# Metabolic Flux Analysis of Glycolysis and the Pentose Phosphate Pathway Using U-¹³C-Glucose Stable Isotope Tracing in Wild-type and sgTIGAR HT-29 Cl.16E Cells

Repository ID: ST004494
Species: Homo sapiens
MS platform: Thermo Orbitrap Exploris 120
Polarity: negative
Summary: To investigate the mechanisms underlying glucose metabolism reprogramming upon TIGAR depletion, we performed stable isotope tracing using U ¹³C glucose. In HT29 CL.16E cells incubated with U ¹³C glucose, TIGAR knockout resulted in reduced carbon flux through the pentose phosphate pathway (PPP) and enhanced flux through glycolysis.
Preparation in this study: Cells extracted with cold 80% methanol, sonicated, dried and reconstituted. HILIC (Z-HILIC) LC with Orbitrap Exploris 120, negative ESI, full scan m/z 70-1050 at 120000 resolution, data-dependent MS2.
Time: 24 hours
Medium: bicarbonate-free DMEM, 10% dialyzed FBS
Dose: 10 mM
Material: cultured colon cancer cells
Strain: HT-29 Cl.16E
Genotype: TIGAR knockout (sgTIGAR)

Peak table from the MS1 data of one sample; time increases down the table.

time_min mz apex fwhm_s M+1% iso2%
2.94 164.0717 4.4e5 2 - -
2.94 373.1254 3.0e5 4 - -
2.95 103.0401 5.4e5 2 6 14
2.95 73.0295 4.9e5 2 - -
2.95 223.0500 2.0e5 5 - -
2.95 185.0762 4.5e5 6 - -
2.96 221.0529 6.5e5 6 - -
2.96 179.0561 4.6e5 2 11 -
2.96 215.0328 4.6e5 6 9 42
2.97 143.9915 4.6e5 4 - -
2.99 143.9914 5.1e5 1 - -
2.99 116.9286 4.4e5 3 - -
2.99 203.0231 2.4e5 8 - -
2.99 174.0375 2.8e5 4 - -
2.99 116.9725 2.6e5 3 - -
3.00 234.9758 3.9e5 15 7 -
3.00 387.0262 2.5e5 9 - -
3.00 223.0200 2.5e5 9 - -
3.00 119.0454 2.1e5 4 - -
3.01 116.9725 2.6e5 1 - -
3.01 217.0030 1.2e6 18 - -
3.02 112.0517 3.2e5 3 - -
3.02 143.9915 5.0e5 4 - -
3.02 305.0231 4.0e5 9 10 -
3.03 119.9470 4.2e5 6 - -
3.04 203.0230 2.1e5 2 - -
3.04 119.9470 3.6e5 2 - -
3.04 174.9570 2.3e5 4 - -
3.04 235.9737 3.7e5 17 - -
3.06 85.0043 3.5e5 12 - -
3.06 118.0421 2.6e5 1 - -
3.07 162.0682 6.5e5 2 - -
3.07 116.9286 5.0e5 3 - -
3.07 168.9894 4.8e5 9 - -
3.07 128.0353 3.8e5 4 - -
3.07 119.9470 3.7e5 2 - -
3.07 160.0615 3.5e5 2 12 -
3.07 116.0687 2.4e5 1 - -
3.07 158.9391 2.5e5 15 - -
3.08 74.0248 5.0e5 4 - -
3.08 118.0421 3.7e5 1 - -
3.08 91.0311 2.7e5 5 - -
3.08 340.0863 2.1e5 5 - -
3.08 164.0717 4.4e5 10 - -
3.08 274.0609 3.6e5 5 14 -
3.08 444.0840 2.7e5 6 - -
3.08 337.1358 2.5e5 4 18 -
3.09 201.0493 6.3e5 6 - -
3.09 116.9285 5.9e5 6 - -
3.09 258.0833 5.8e5 5 9 15
3.09 419.1387 3.8e5 4 - -
3.09 151.0627 2.6e5 2 - -
3.09 280.0779 2.5e5 6 - -
3.09 255.1326 1.7e6 4 13 -
3.09 202.0788 6.4e5 5 - -
3.09 149.0560 5.9e5 2 - -
3.09 253.1446 2.5e5 6 - -
3.10 174.0303 4.2e5 5 7 36
3.10 362.0809 3.6e5 6 - -
3.10 203.0866 3.1e5 5 - -
3.10 350.0893 2.3e5 4 - -
3.10 194.9058 2.1e5 10 - -
3.10 501.1420 2.0e5 5 24 -
3.10 120.0316 2.0e5 7 - -
3.10 89.0244 1.4e6 1 - -
3.10 139.9846 6.6e5 3 - -
3.10 143.9915 4.7e5 3 - -
3.10 209.1547 4.4e5 6 - -
3.11 128.0353 3.5e5 3 - -
3.12 89.0244 1.3e6 4 - -
3.12 112.0517 3.6e5 4 - -
3.13 134.8947 4.4e5 5 - -
3.13 143.9915 4.8e5 2 - -
3.14 85.0043 3.9e5 7 - -
3.15 168.9894 5.4e5 4 - -
3.15 143.9915 4.6e5 1 - -
3.16 128.0353 2.3e5 2 - -
3.16 116.9725 3.2e5 4 - -
3.17 117.0754 4.7e5 2 - -
3.17 149.0560 2.3e5 3 - -
3.18 90.0552 8.6e5 1 - -
3.18 116.9286 4.1e5 1 - -
3.18 88.0485 2.4e5 1 - -
3.18 90.0552 2.0e6 1 - -
3.18 89.0519 8.0e5 1 - -
3.18 87.0451 3.5e5 2 - -
3.19 135.0484 5.1e5 2 9 -
3.19 119.9470 4.7e5 1 - -
3.19 134.8947 4.6e5 4 - -
3.19 143.9915 4.2e5 2 - -
3.19 112.0517 3.5e5 4 - -
3.20 114.0561 1.5e6 1 7 10
3.20 168.9893 5.6e5 4 - -
3.21 143.9914 3.8e5 3 - -
3.22 119.9470 4.5e5 1 - -
3.22 198.0658 2.9e5 1 - -
3.22 264.0861 2.2e5 2 - -
3.22 217.0030 8.4e5 3 - -
3.22 116.9285 5.0e5 2 - -
3.24 255.1147 2.6e5 4 - -
3.25 164.0717 4.1e5 5 - -
3.25 199.0336 2.4e5 6 - -
3.26 196.0591 1.1e6 3 11 -
3.26 209.1547 5.4e5 5 - -
3.26 198.0658 4.7e5 2 - -
3.26 251.1013 2.4e5 5 21 -
3.26 201.0759 6.9e5 5 - -
3.26 256.1181 2.9e5 5 - -
3.26 253.1445 2.6e5 5 - -
3.27 89.0245 1.2e6 2 - -
3.27 199.0692 2.7e5 5 - -
3.27 154.9474 2.3e5 6 - -
3.27 196.0591 1.1e6 3 11 -
3.27 200.0725 5.2e5 5 - -
3.27 198.0658 4.2e5 2 - -
3.27 143.9915 3.7e5 5 - -
3.27 256.0677 3.3e5 5 - -
3.27 120.0316 2.2e5 8 - -
3.27 89.0244 1.2e6 2 - -
3.27 181.0717 5.1e5 2 - -
3.28 85.0043 3.2e5 4 - -
3.28 134.0472 2.3e5 18 16 -
3.28 102.0197 3.9e5 3 - -
3.29 164.0717 4.2e5 2 - -
3.29 119.9470 3.5e5 5 - -
3.32 217.0030 1.0e6 13 - -
3.32 117.0663 9.1e5 1 - -
3.32 168.9893 4.2e5 2 - -
3.32 202.0485 1.3e6 1 - -
3.32 189.0405 3.6e5 2 - -
3.32 448.0578 2.5e5 3 20 -
3.32 85.0043 4.1e5 8 - -
3.33 130.0874 1.4e6 5 - -
3.33 238.0252 1.2e6 1 - -
3.33 350.1188 7.1e5 2 11 -
3.33 121.0295 2.5e5 4 - -
3.34 164.0717 4.5e5 6 - -
3.34 119.0503 1.5e6 2 - -
3.34 812.2197 2.6e5 1 - -
3.35 89.0244 9.5e5 4 - -
3.35 168.9894 4.7e5 5 - -
3.35 136.0768 4.2e5 3 - -
3.35 253.9992 2.0e5 3 - -
3.35 443.1309 2.0e5 3 - -
3.35 239.0597 2.0e5 5 - -
3.35 465.1130 2.0e5 4 - -
3.35 238.0252 1.8e6 2 12 38
3.35 102.0197 1.4e6 2 - -
3.35 116.9286 9.1e5 5 - -
3.35 468.1000 6.6e5 3 26 -
3.35 281.0181 4.9e5 3 12 -
3.35 194.9058 3.7e5 5 - -
3.35 992.2901 3.0e5 2 47 -
3.35 671.1561 2.5e5 3 37 -
3.35 805.2082 2.5e5 3 46 -
3.35 564.1837 2.3e5 2 50 -
3.35 88.0404 2.3e5 13 - -
3.35 847.1929 2.3e5 2 37 41
3.35 279.9919 2.2e5 2 - -
3.35 484.0739 2.1e5 4 - -
3.36 202.0485 1.9e6 4 - -
3.36 586.1783 1.8e6 2 30 5
3.36 421.0783 1.4e6 3 19 9
3.36 93.0346 1.1e6 3 8 -
3.36 608.1604 1.0e6 3 31 7
3.36 789.2353 7.8e5 2 45 8
3.36 203.0866 6.6e5 3 - -
3.36 811.2166 4.9e5 3 - -
3.36 427.0862 4.7e5 5 - -
3.36 217.9915 4.5e5 2 - -
3.36 624.1343 4.5e5 3 42 -
3.36 644.1370 3.7e5 3 28 37
3.36 602.1528 3.6e5 3 32 -
3.36 827.1904 3.3e5 3 42 13
3.36 201.0709 2.7e5 4 - -
3.36 322.0783 2.5e5 5 16 -
3.36 231.0235 1.6e6 3 9 -
3.36 202.0788 1.4e6 3 11 -
3.36 349.1016 7.2e5 3 20 -
3.36 441.0810 6.8e5 3 - -
3.36 307.1122 6.8e5 4 21 -
3.36 74.0248 5.7e5 3 - -
3.36 164.0434 4.4e5 3 14 -
3.36 218.0225 3.8e5 5 - -
3.36 72.0091 3.8e5 3 - -
3.36 181.0638 2.9e5 3 - -
3.36 443.0780 2.4e5 3 - -
3.36 457.0550 2.4e5 3 28 -
3.36 154.0623 2.0e5 4 - -
3.36 487.1074 3.2e5 5 32 -
3.36 690.1643 2.6e5 4 34 -
3.36 463.0630 2.2e5 5 36 -
3.36 338.0560 2.0e5 4 - -
3.37 362.1456 3.3e5 3 19 -
3.37 229.1346 2.6e5 6 - -
3.37 630.1421 2.1e5 4 - -
3.37 187.0919 6.0e5 3 - -
3.37 443.0603 2.7e5 4 - -
3.37 300.0256 2.2e5 6 - -
3.38 310.0997 2.6e5 5 - -
